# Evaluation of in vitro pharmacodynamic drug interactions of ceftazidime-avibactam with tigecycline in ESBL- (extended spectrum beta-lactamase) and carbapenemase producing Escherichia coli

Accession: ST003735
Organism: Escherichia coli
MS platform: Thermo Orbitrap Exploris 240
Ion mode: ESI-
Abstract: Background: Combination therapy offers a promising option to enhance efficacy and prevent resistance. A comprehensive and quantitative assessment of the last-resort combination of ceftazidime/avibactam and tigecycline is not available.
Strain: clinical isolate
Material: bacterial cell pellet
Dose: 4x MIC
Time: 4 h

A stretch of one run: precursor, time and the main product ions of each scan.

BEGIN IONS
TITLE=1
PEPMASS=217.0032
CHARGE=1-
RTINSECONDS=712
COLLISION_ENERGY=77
178.8476 6
174.9925 35
59.0139 100
56.0216 6
END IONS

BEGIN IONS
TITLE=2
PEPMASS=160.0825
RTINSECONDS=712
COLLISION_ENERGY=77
160.0825 100
143.0562 24
100.9264 18
98.0630 46
END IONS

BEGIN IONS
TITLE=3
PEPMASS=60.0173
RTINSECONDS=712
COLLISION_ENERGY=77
60.0173 100
END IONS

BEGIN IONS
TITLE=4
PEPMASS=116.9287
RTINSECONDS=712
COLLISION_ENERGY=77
116.9287 100
99.9260 32
99.0091 2
73.0296 24
END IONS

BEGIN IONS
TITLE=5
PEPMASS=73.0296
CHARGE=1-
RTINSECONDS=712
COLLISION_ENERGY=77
73.0296 100
50.3629 6
END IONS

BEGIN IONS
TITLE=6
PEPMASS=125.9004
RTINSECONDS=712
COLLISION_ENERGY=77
125.9001 100
62.7140 2
57.9461 3
41.5317 3
END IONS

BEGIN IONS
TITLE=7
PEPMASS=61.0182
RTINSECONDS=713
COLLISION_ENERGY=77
61.0182 100
END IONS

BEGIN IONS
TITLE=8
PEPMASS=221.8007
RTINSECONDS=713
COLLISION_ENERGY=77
221.8019 10
123.9023 100
101.2624 6
64.9485 8
END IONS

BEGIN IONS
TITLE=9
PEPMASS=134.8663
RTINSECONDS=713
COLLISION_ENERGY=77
134.8658 100
121.1497 2
99.9259 29
61.0596 2
END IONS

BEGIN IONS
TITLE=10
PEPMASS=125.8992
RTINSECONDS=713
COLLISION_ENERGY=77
125.9000 100
120.8846 3
78.5085 2
46.3169 3
END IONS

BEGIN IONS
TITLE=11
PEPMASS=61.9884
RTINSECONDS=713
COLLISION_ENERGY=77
61.9885 100
45.9935 7
END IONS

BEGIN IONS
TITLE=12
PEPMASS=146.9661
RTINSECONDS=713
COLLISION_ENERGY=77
61.9885 100
END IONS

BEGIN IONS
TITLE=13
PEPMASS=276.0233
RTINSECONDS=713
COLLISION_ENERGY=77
229.0170 42
196.9999 36
171.0094 100
168.9933 67
122.8856 30
85.0443 32
END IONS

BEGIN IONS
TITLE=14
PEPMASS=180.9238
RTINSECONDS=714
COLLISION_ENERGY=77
180.9245 27
86.6016 17
83.0252 100
41.0145 17
END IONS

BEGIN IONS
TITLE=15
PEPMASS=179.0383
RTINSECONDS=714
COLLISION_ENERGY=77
152.2621 100
121.7914 86
65.0460 88
END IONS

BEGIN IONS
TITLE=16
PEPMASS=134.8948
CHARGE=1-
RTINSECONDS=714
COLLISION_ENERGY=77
134.8948 100
99.9259 10
55.0770 1
46.9541 1
44.9813 1
42.0170 1
END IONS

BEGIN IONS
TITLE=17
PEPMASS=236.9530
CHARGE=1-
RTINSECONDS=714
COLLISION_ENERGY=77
162.9171 5
116.9288 100
100.9340 5
99.9259 29
END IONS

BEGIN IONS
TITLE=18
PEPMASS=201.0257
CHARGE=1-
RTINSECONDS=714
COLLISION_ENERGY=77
157.0360 7
102.7941 4
65.5823 4
64.4202 4
59.0140 100
END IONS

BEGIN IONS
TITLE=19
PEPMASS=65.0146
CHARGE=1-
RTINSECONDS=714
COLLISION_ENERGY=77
65.0146 100
45.6547 5
END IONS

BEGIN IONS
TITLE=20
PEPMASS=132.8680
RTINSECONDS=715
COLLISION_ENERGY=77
132.8681 100
115.0037 3
END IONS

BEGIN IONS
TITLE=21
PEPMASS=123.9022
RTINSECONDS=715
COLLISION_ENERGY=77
123.9023 100
106.7858 2
91.6702 2
56.1014 2
49.2877 2
END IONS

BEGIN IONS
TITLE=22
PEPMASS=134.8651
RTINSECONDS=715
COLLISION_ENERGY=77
134.8658 100
102.1409 2
99.9260 28
END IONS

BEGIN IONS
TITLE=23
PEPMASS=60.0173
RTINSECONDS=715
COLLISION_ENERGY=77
60.0173 100
END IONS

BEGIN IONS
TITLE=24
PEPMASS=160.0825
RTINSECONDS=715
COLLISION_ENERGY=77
160.0831 91
121.1178 31
117.9290 46
115.0895 46
98.0628 100
89.8719 30
END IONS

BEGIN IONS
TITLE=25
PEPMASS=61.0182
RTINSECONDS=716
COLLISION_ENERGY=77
61.0182 100
49.0033 1
41.9279 1
END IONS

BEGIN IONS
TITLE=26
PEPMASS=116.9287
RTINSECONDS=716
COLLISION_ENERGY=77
116.9287 15
99.9258 5
99.0089 10
73.0296 100
END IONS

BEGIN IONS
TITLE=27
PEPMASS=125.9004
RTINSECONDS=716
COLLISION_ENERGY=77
125.9001 100
92.6276 2
90.4948 2
69.9290 2
51.1006 2
44.4330 2
40.3532 2
END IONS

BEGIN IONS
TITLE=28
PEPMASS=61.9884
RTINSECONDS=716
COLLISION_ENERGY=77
61.9885 100
45.9935 7
END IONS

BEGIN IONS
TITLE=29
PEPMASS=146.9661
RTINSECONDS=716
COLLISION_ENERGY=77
61.9884 100
45.9935 4
END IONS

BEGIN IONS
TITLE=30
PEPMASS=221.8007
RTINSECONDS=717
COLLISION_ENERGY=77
221.8022 16
123.9022 100
118.3155 6
99.6369 6
93.3147 8
83.5523 6
END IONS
